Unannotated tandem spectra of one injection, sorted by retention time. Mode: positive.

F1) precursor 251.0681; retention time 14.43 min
251.069 100
123.044 14
193.084 11
185.044 9
153.054 9
181.118 8
131.981 7
184.888 7
221.915 6
90.972 6
179.065 6
195.925 6

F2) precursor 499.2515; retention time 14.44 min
497.269 100
499.253 69
226.952 56
237.108 34
181.087 33
137.055 29
496.221 23
192.999 20
153.051 19
209.080 19
296.010 19
259.100 18
311.148 18
197.081 18

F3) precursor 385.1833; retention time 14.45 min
385.184 100
383.162 76
383.200 37
197.078 33
255.132 28
225.072 16
223.135 15
315.154 14
194.090 14
257.122 13
138.068 13
123.042 13
137.059 13
139.036 12

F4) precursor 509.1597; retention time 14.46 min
507.174 100
265.085 62
251.069 47
281.078 46
282.076 25
299.090 20
507.330 19
379.156 13
216.927 13
507.253 12
252.072 12
123.038 11
299.054 11
337.172 11

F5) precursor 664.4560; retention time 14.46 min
664.456 100
346.243 13
345.245 8
353.100 8
323.152 8
396.234 8
661.402 7
362.938 7
495.260 6
620.446 6
125.055 6
253.129 5
266.852 5
379.197 5

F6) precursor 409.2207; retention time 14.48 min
409.226 100
407.191 71
193.081 27
281.138 23
349.180 22
137.060 21
407.263 18
347.159 18
103.017 17
80.947 17
277.143 17
270.981 17
319.149 16
123.044 15

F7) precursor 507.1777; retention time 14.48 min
281.081 100
507.178 48
265.085 38
251.067 33
505.364 26
292.098 16
266.092 15
267.100 13
447.332 12
82.948 12
226.955 11
256.267 11
445.383 10
505.402 10

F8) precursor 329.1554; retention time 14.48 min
327.160 100
329.152 64
297.111 45
259.100 43
271.098 37
241.050 36
285.115 33
263.890 28
90.976 27
197.081 22
157.064 20
137.055 19
90.925 17
239.070 17

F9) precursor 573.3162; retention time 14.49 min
345.242 100
346.246 48
349.139 39
571.511 34
197.080 32
125.058 31
352.251 23
143.071 19
571.272 17
243.172 16
80.947 16
137.054 14
237.896 14
436.872 14

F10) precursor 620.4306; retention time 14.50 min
620.426 100
334.242 21
352.245 12
237.147 10
321.179 9
80.948 9
223.099 9
617.581 8
617.461 7
226.948 7
417.304 7
90.974 7
181.076 7
367.126 7

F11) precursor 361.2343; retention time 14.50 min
226.952 100
158.965 88
90.976 51
259.174 16
193.117 15
261.184 13
274.009 12
219.056 10
239.167 10
195.067 9
273.035 9
321.042 9
232.984 9
277.170 8

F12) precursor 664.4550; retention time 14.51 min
664.456 100
438.226 7
396.215 7
345.243 5
81.031 3
243.168 3
226.951 2
439.223 2
125.057 2
661.455 2
341.157 2
379.191 2
398.217 2
495.254 2

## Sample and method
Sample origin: Citrus sinensis
Instrument: maXis 4G
Study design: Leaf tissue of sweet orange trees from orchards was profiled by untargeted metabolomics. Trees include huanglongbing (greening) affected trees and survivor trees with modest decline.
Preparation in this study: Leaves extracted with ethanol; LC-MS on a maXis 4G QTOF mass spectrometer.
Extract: ethanol
Method: maXis 4G LC-MS
Material: leaf
Dataset: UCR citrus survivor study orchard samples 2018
